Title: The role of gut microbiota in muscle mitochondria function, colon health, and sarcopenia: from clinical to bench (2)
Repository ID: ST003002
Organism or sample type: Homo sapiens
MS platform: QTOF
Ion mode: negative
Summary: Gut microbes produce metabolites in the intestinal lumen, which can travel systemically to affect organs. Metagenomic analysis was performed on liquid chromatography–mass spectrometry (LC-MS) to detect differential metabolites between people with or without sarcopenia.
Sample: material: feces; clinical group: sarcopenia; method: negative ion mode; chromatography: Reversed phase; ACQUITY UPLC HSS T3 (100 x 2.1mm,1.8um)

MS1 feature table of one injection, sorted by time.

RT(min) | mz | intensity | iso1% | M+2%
10.15 | 249.962 | 4.2e2 | - | -
10.15 | 174.966 | 3.2e2 | - | -
10.15 | 141.016 | 2.6e2 | - | -
10.16 | 101.924 | 3.3e2 | - | -
10.16 | 786.837 | 3.0e2 | - | -
10.17 | 227.201 | 5.8e2 | - | -
10.23 | 201.906 | 7.0e2 | - | -
10.23 | 251.201 | 6.7e2 | - | -
10.24 | 243.899 | 4.4e2 | - | -
10.26 | 217.854 | 3.7e2 | - | -
10.29 | 235.820 | 2.8e2 | - | -
10.30 | 248.903 | 3.9e2 | - | -
10.31 | 768.861 | 5.0e2 | - | -
10.32 | 209.949 | 3.6e2 | - | -
10.32 | 786.838 | 3.0e2 | - | -
10.33 | 101.925 | 3.5e2 | - | -
10.35 | 216.853 | 1.1e3 | - | -
10.35 | 255.791 | 6.3e2 | - | -
10.37 | 253.793 | 9.1e2 | - | -
10.39 | 155.865 | 6.5e2 | - | -
10.39 | 403.284 | 6.1e2 | - | -
10.40 | 389.245 | 6.3e2 | - | -
10.40 | 301.216 | 9.2e2 | - | -
10.40 | 413.289 | 4.3e2 | - | -
10.41 | 337.250 | 6.4e2 | - | -
10.42 | 361.294 | 3.6e2 | - | -
10.46 | 217.852 | 2.8e2 | - | -
10.49 | 160.841 | 3.3e2 | - | -
10.50 | 101.925 | 3.6e2 | - | -
10.52 | 239.201 | 1.3e3 | - | -
10.52 | 114.990 | 3.2e2 | - | -
10.55 | 413.289 | 1.1e3 | - | -
10.55 | 391.242 | 5.8e2 | - | -
10.56 | 321.219 | 7.5e2 | - | -
10.56 | 138.890 | 4.2e2 | - | -
10.56 | 156.944 | 3.5e2 | - | -
10.57 | 307.204 | 6.3e2 | - | -
10.59 | 334.222 | 6.4e2 | - | -
10.59 | 235.820 | 3.6e2 | - | -
10.60 | 199.850 | 4.9e2 | - | -
10.64 | 299.906 | 2.7e2 | - | -
10.68 | 600.368 | 2.6e2 | - | -
10.72 | 156.944 | 3.7e2 | - | -
10.72 | 357.279 | 2.7e2 | - | -
10.73 | 599.365 | 8.4e2 | - | -
10.74 | 654.305 | 3.6e2 | - | -
10.77 | 327.231 | 3.6e2 | - | -
10.78 | 483.240 | 8.6e2 | 35 | -
10.79 | 248.903 | 3.5e2 | - | -
10.82 | 311.167 | 8.6e2 | - | -
10.83 | 253.216 | 1.2e3 | - | -
10.86 | 612.893 | 3.7e2 | - | -
10.86 | 786.838 | 3.2e2 | - | -
10.87 | 365.245 | 4.4e2 | - | -
10.89 | 155.865 | 3.4e2 | - | -
10.90 | 253.794 | 5.2e2 | - | -
10.91 | 303.232 | 3.7e2 | - | -
10.92 | 983.989 | 3.9e2 | - | -
10.95 | 235.820 | 3.8e2 | - | -
10.96 | 113.926 | 4.6e2 | - | -
10.98 | 154.943 | 4.1e2 | - | -
10.99 | 236.816 | 6.3e2 | - | -
10.99 | 482.300 | 3.0e2 | - | -
11.02 | 199.850 | 4.5e2 | - | -
11.03 | 190.944 | 2.5e2 | - | -
11.04 | 365.245 | 1.3e3 | - | -
11.04 | 379.157 | 1.3e3 | - | -
11.04 | 156.944 | 9.6e2 | - | -
11.04 | 497.256 | 6.9e2 | - | -
11.05 | 514.891 | 1.1e3 | - | -
11.05 | 429.194 | 8.1e2 | - | -
11.05 | 159.919 | 5.1e2 | - | -
11.05 | 258.863 | 4.8e2 | - | -
11.05 | 84.939 | 4.2e2 | - | -
11.05 | 114.989 | 3.9e2 | - | -
11.06 | 101.925 | 3.4e2 | - | -
11.07 | 634.888 | 6.2e2 | - | -
11.09 | 162.913 | 7.5e2 | - | -
11.10 | 786.838 | 3.0e2 | - | -
11.12 | 482.301 | 3.1e2 | - | -
11.17 | 481.297 | 1.1e3 | - | -
11.20 | 79.958 | 4.5e2 | - | -
11.20 | 154.942 | 4.0e2 | - | -
11.22 | 391.260 | 6.2e2 | - | -
11.23 | 195.810 | 2.4e2 | - | -
11.24 | 268.953 | 9.5e2 | - | -
11.25 | 153.868 | 2.6e2 | - | -
11.26 | 174.967 | 3.7e2 | - | -
11.29 | 248.909 | 4.5e2 | - | -
11.31 | 253.794 | 3.0e2 | - | -
11.32 | 114.989 | 3.6e2 | - | -
11.33 | 258.864 | 3.0e2 | - | -
11.41 | 325.183 | 9.6e2 | - | -
11.42 | 983.990 | 3.2e2 | - | -
11.43 | 339.199 | 5.4e2 | - | -
11.44 | 469.911 | 3.1e2 | - | -
11.44 | 190.944 | 2.8e2 | - | -
11.49 | 786.838 | 2.8e2 | - | -
11.53 | 97.931 | 3.3e2 | - | -
11.55 | 770.861 | 4.6e2 | - | -
11.55 | 159.918 | 3.0e2 | - | -
11.55 | 628.870 | 2.5e2 | - | -
11.56 | 355.156 | 4.8e2 | - | -
11.57 | 160.939 | 4.6e2 | - | -
11.57 | 258.863 | 3.7e2 | - | -
11.57 | 197.962 | 2.8e2 | - | -
11.63 | 110.984 | 1.0e3 | - | -
11.63 | 339.199 | 3.5e2 | - | -
11.65 | 103.977 | 3.0e2 | - | -
11.68 | 114.989 | 4.3e2 | - | -
11.68 | 786.838 | 3.4e2 | - | -
11.68 | 1036.991 | 6.7e2 | - | -
11.69 | 258.864 | 4.3e2 | - | -
11.71 | 216.853 | 6.5e2 | - | -
11.71 | 159.919 | 2.9e2 | - | -
11.72 | 114.934 | 1.3e3 | - | -
11.72 | 340.867 | 5.1e2 | - | -
11.72 | 79.958 | 2.9e2 | - | -
11.73 | 156.944 | 8.6e2 | - | -
11.73 | 317.224 | 3.4e2 | - | -
11.73 | 162.914 | 3.3e2 | - | -
11.74 | 500.912 | 5.1e2 | - | -
11.74 | 97.931 | 5.0e2 | - | -
11.75 | 499.915 | 6.8e2 | - | -
11.76 | 656.881 | 2.9e2 | - | -
11.77 | 650.865 | 5.7e2 | - | -
11.82 | 249.963 | 4.5e2 | - | -
11.83 | 299.906 | 3.0e2 | - | -
11.84 | 234.819 | 4.7e2 | - | -
11.85 | 393.276 | 4.7e2 | - | -
11.85 | 612.893 | 4.5e2 | - | -
11.86 | 204.970 | 6.0e2 | - | -
11.87 | 469.911 | 3.0e2 | - | -
11.89 | 363.941 | 8.6e2 | - | -
11.92 | 364.938 | 6.4e2 | - | -
11.92 | 520.908 | 1.1e3 | - | -
11.92 | 190.944 | 3.1e2 | - | -
11.93 | 226.977 | 7.7e2 | - | -
11.93 | 174.967 | 4.3e2 | - | -
11.95 | 983.989 | 2.5e2 | - | -
11.97 | 269.248 | 7.7e2 | - | -
11.99 | 955.968 | 2.4e2 | - | -
12.00 | 60.988 | 5.3e2 | - | -
12.03 | 529.866 | 6.4e2 | - | -
12.03 | 284.931 | 6.3e2 | - | -
12.07 | 197.962 | 1.1e3 | - | -
12.07 | 103.977 | 8.4e2 | - | -
12.07 | 243.916 | 4.4e2 | - | -
12.07 | 201.906 | 1.1e3 | - | -
12.07 | 119.947 | 8.9e2 | - | -
12.07 | 156.944 | 8.0e2 | - | -
12.07 | 97.931 | 6.0e2 | - | -
12.07 | 307.263 | 4.0e2 | - | -
12.10 | 493.292 | 8.6e2 | - | -
12.10 | 445.254 | 6.9e2 | - | -
12.10 | 138.019 | 6.0e2 | - | -
12.10 | 467.276 | 5.8e2 | - | -
12.10 | 276.991 | 3.6e2 | - | -
12.11 | 320.996 | 1.1e3 | - | -
12.11 | 269.248 | 6.4e2 | - | -
12.11 | 351.249 | 5.1e2 | - | -
12.12 | 255.232 | 6.8e2 | - | -
12.12 | 381.007 | 1.3e3 | - | -
12.12 | 365.030 | 9.1e2 | - | -
12.13 | 201.957 | 9.1e2 | - | -
12.13 | 254.997 | 5.3e2 | - | -
12.14 | 157.035 | 1.3e3 | - | -
12.14 | 599.005 | 1.1e3 | - | -
12.14 | 538.995 | 7.5e2 | - | -
12.14 | 503.023 | 5.4e2 | - | -
12.14 | 696.981 | 5.1e2 | - | -
12.15 | 334.974 | 7.6e2 | - | -
12.15 | 412.985 | 4.7e2 | - | -
12.16 | 174.993 | 9.2e2 | - | -
12.16 | 361.988 | 7.6e2 | - | -
12.16 | 756.992 | 6.6e2 | - | -
12.16 | 352.941 | 4.9e2 | - | -
12.16 | 676.988 | 4.2e2 | - | -
12.16 | 618.974 | 4.1e2 | - | -
12.16 | 982.901 | 3.4e2 | - | -
12.16 | 776.960 | 3.4e2 | - | -
12.17 | 848.956 | 1.2e3 | - | -
12.17 | 536.972 | 1.1e3 | - | -
12.17 | 708.941 | 1.1e3 | - | -
12.17 | 790.943 | 7.7e2 | - | -
12.17 | 694.960 | 6.6e2 | - | -
12.17 | 710.937 | 6.6e2 | - | -
12.17 | 554.945 | 5.6e2 | - | -
12.17 | 930.958 | 4.9e2 | - | -
12.17 | 396.957 | 4.6e2 | - | -
12.17 | 202.987 | 4.0e2 | - | -
12.17 | 866.929 | 3.9e2 | - | -
12.17 | 472.968 | 2.7e2 | - | -
12.17 | 632.955 | 9.1e2 | - | -
12.17 | 175.962 | 8.3e2 | - | -
12.17 | 414.928 | 6.8e2 | - | -
12.17 | 129.024 | 6.3e2 | - | -
12.17 | 568.926 | 5.1e2 | - | -
12.17 | 570.921 | 4.8e2 | - | -
12.17 | 634.953 | 4.8e2 | - | -
12.17 | 728.908 | 3.5e2 | - | -
12.18 | 156.982 | 9.8e2 | - | -
12.18 | 368.922 | 9.4e2 | - | -
12.18 | 370.919 | 6.8e2 | - | -
12.18 | 238.969 | 6.6e2 | - | -
12.18 | 177.957 | 5.3e2 | - | -
12.18 | 428.963 | 5.1e2 | - | -
12.18 | 388.887 | 5.0e2 | - | -
12.18 | 650.930 | 4.6e2 | - | -
12.18 | 792.941 | 4.1e2 | - | -
12.19 | 474.966 | 9.6e2 | - | -
12.20 | 131.973 | 6.5e2 | - | -
12.20 | 415.908 | 5.2e2 | - | -
12.20 | 476.963 | 4.5e2 | - | -
12.20 | 395.939 | 3.6e2 | - | -
12.20 | 652.924 | 3.2e2 | - | -
12.20 | 107.929 | 2.9e2 | - | -
12.21 | 212.927 | 1.0e3 | - | -
12.21 | 377.966 | 7.8e2 | - | -
12.21 | 413.911 | 6.7e2 | - | -
12.21 | 386.892 | 5.5e2 | - | -
12.21 | 493.294 | 2.8e2 | - | -
12.22 | 176.986 | 6.8e2 | - | -
12.22 | 190.982 | 4.8e2 | - | -
12.22 | 350.947 | 4.7e2 | - | -
12.22 | 372.885 | 4.4e2 | - | -
12.22 | 231.978 | 4.2e2 | - | -
12.22 | 237.950 | 1.2e3 | - | -
12.22 | 316.978 | 4.1e2 | - | -
12.22 | 263.035 | 3.7e2 | - | -
12.22 | 221.024 | 3.0e2 | - | -
12.22 | 434.919 | 2.8e2 | - | -
12.23 | 210.931 | 1.2e3 | - | -
12.23 | 379.961 | 8.9e2 | - | -
12.23 | 270.974 | 8.6e2 | - | -
12.23 | 204.000 | 7.9e2 | - | -
12.23 | 274.917 | 6.1e2 | - | -
12.23 | 370.890 | 4.8e2 | - | -
12.23 | 239.945 | 4.1e2 | - | -
12.24 | 381.957 | 5.5e2 | - | -
12.24 | 981.015 | 4.3e2 | - | -
12.26 | 61.989 | 1.1e3 | - | -
12.26 | 197.963 | 2.9e2 | - | -
12.26 | 352.917 | 1.0e3 | - | -
12.26 | 101.002 | 4.0e2 | - | -
12.26 | 143.991 | 2.7e2 | - | -
12.27 | 188.883 | 5.2e2 | - | -
12.28 | 103.977 | 6.0e2 | - | -
12.29 | 276.930 | 6.2e2 | - | -
12.29 | 206.975 | 5.8e2 | - | -
12.29 | 213.905 | 5.7e2 | - | -
12.29 | 215.901 | 4.8e2 | - | -
12.29 | 364.938 | 2.9e2 | - | -
12.30 | 240.924 | 1.0e3 | - | -
12.30 | 212.902 | 6.3e2 | - | -
12.30 | 214.896 | 5.8e2 | - | -
12.30 | 129.870 | 5.4e2 | - | -
12.30 | 150.938 | 5.1e2 | - | -
12.30 | 178.951 | 4.5e2 | - | -
12.30 | 242.920 | 4.1e2 | - | -
12.30 | 279.232 | 3.4e2 | - | -
12.30 | 167.905 | 3.4e2 | - | -
12.31 | 186.886 | 5.0e2 | - | -
12.31 | 232.871 | 3.2e2 | - | -
12.31 | 254.948 | 9.8e2 | - | -
12.32 | 193.854 | 4.1e2 | - | -
12.33 | 191.857 | 1.1e3 | - | -
12.33 | 243.899 | 1.1e3 | - | -
12.33 | 189.861 | 1.0e3 | - | -
12.33 | 194.956 | 9.6e2 | - | -
12.33 | 216.880 | 7.9e2 | - | -
12.33 | 170.833 | 5.3e2 | - | -
12.33 | 148.968 | 5.1e2 | - | -
12.33 | 168.835 | 4.2e2 | - | -
12.33 | 160.936 | 3.9e2 | - | -
12.33 | 159.940 | 3.3e2 | - | -
12.33 | 499.917 | 2.8e2 | - | -
12.34 | 145.865 | 1.3e3 | - | -
12.34 | 218.876 | 7.0e2 | - | -
12.34 | 172.882 | 5.9e2 | - | -
12.34 | 147.861 | 5.2e2 | - | -
12.34 | 245.895 | 4.2e2 | - | -
12.34 | 141.937 | 3.1e2 | - | -
12.34 | 132.868 | 3.0e2 | - | -
12.35 | 177.913 | 7.1e2 | - | -
12.36 | 259.816 | 8.8e2 | - | -
12.36 | 182.930 | 5.5e2 | - | -
12.36 | 157.863 | 4.0e2 | - | -
12.36 | 168.913 | 1.0e3 | - | -
12.36 | 166.835 | 8.9e2 | - | -
12.36 | 170.910 | 6.2e2 | - | -
12.36 | 144.870 | 5.8e2 | - | -
12.36 | 92.929 | 5.5e2 | - | -
12.36 | 94.981 | 5.0e2 | - | -
12.36 | 94.926 | 3.5e2 | - | -
12.37 | 190.852 | 1.0e3 | - | -
12.37 | 171.889 | 8.4e2 | - | -
12.37 | 146.866 | 5.3e2 | - | -
12.37 | 161.843 | 3.2e2 | - | -
12.37 | 250.873 | 2.8e2 | - | -
12.38 | 193.816 | 1.1e3 | - | -
12.38 | 955.968 | 9.3e2 | - | -
12.38 | 173.886 | 6.2e2 | - | -
12.38 | 154.868 | 3.0e2 | - | -
12.38 | 529.867 | 2.4e2 | - | -
12.39 | 216.854 | 8.0e2 | - | -
12.39 | 97.932 | 7.0e2 | - | -
12.39 | 253.846 | 4.6e2 | - | -
12.39 | 208.825 | 4.2e2 | - | -
12.39 | 196.811 | 3.9e2 | - | -
12.40 | 115.921 | 5.9e2 | - | -
12.40 | 243.790 | 5.2e2 | - | -
12.40 | 200.904 | 4.5e2 | - | -
12.40 | 277.769 | 3.7e2 | - | -
12.41 | 198.907 | 1.1e3 | - | -
12.41 | 201.905 | 4.5e2 | - | -
12.41 | 217.854 | 4.1e2 | - | -
12.41 | 202.941 | 3.1e2 | - | -
12.41 | 161.914 | 3.0e2 | - | -
12.42 | 245.895 | 1.1e3 | - | -
12.42 | 241.793 | 8.0e2 | - | -
12.42 | 199.902 | 4.5e2 | - | -
12.42 | 217.866 | 4.5e2 | - | -
12.42 | 280.866 | 3.2e2 | - | -
12.44 | 217.870 | 5.1e2 | - | -
12.44 | 274.917 | 2.8e2 | - | -
12.46 | 177.913 | 6.3e2 | - | -
12.46 | 134.867 | 5.2e2 | - | -
12.46 | 148.968 | 4.0e2 | - | -
12.46 | 201.835 | 3.3e2 | - | -
12.46 | 141.017 | 4.9e2 | - | -
12.48 | 178.951 | 4.6e2 | - | -
12.48 | 983.990 | 3.8e2 | - | -
12.49 | 146.966 | 1.1e3 | - | -
12.50 | 195.933 | 1.2e3 | - | -
12.50 | 216.909 | 3.3e2 | - | -
12.50 | 268.953 | 3.3e2 | - | -
12.53 | 198.808 | 5.6e2 | - | -
12.53 | 119.947 | 4.9e2 | - | -
12.55 | 255.232 | 2.5e2 | - | -
12.56 | 177.845 | 8.8e2 | - | -
12.57 | 197.930 | 3.9e2 | - | -
12.57 | 173.886 | 3.5e2 | - | -
12.58 | 92.929 | 3.4e2 | - | -
12.59 | 127.871 | 6.5e2 | - | -
12.59 | 181.839 | 3.2e2 | - | -
12.60 | 179.841 | 7.6e2 | - | -
12.60 | 297.732 | 3.6e2 | - | -
12.60 | 189.957 | 3.1e2 | - | -
12.61 | 185.875 | 3.0e2 | - | -
12.61 | 223.848 | 9.3e2 | - | -
12.61 | 201.889 | 3.5e2 | - | -
12.61 | 184.885 | 3.5e2 | - | -
12.62 | 125.874 | 7.7e2 | - | -
12.62 | 249.978 | 4.0e2 | - | -
12.63 | 122.894 | 4.8e2 | - | -
12.63 | 181.938 | 3.6e2 | - | -
12.66 | 257.924 | 4.6e2 | - | -
12.66 | 265.918 | 3.2e2 | - | -
12.67 | 113.989 | 3.1e2 | - | -
12.67 | 305.797 | 2.9e2 | - | -
12.68 | 390.772 | 4.5e2 | - | -
12.69 | 472.771 | 3.8e2 | - | -
12.69 | 212.902 | 3.1e2 | - | -
12.70 | 196.885 | 6.5e2 | - | -
12.70 | 450.789 | 4.3e2 | - | -
12.70 | 226.823 | 2.9e2 | - | -
12.71 | 218.905 | 3.9e2 | - | -
12.71 | 203.857 | 3.5e2 | - | -
12.71 | 80.965 | 3.3e2 | - | -
12.71 | 115.921 | 4.7e2 | - | -
12.71 | 196.925 | 4.0e2 | - | -
12.71 | 200.945 | 3.2e2 | - | -
12.72 | 178.962 | 6.8e2 | - | -
12.72 | 218.886 | 4.5e2 | - | -
12.72 | 332.837 | 3.1e2 | - | -
12.72 | 94.981 | 2.8e2 | - | -
12.73 | 270.829 | 1.1e3 | - | -
12.73 | 374.805 | 6.8e2 | - | -
12.73 | 336.857 | 6.6e2 | - | -
12.73 | 243.844 | 6.5e2 | - | -
12.73 | 314.872 | 5.4e2 | - | -
12.73 | 234.871 | 3.6e2 | - | -
12.73 | 161.914 | 2.8e2 | - | -
12.74 | 238.889 | 7.7e2 | - | -
12.74 | 87.926 | 4.5e2 | - | -
12.74 | 488.738 | 4.2e2 | - | -
12.74 | 250.846 | 3.1e2 | - | -
12.75 | 179.882 | 1.1e3 | - | -
12.75 | 314.875 | 7.0e2 | - | -
12.75 | 259.838 | 3.6e2 | - | -
12.76 | 276.917 | 3.1e2 | - | -
12.76 | 178.951 | 1.2e3 | - | -
12.76 | 150.938 | 7.1e2 | - | -
12.76 | 167.905 | 4.4e2 | - | -
12.76 | 95.952 | 4.1e2 | - | -
12.76 | 80.958 | 3.4e2 | - | -
12.76 | 272.828 | 3.4e2 | - | -
12.77 | 352.823 | 1.1e3 | - | -
12.77 | 152.918 | 5.3e2 | - | -
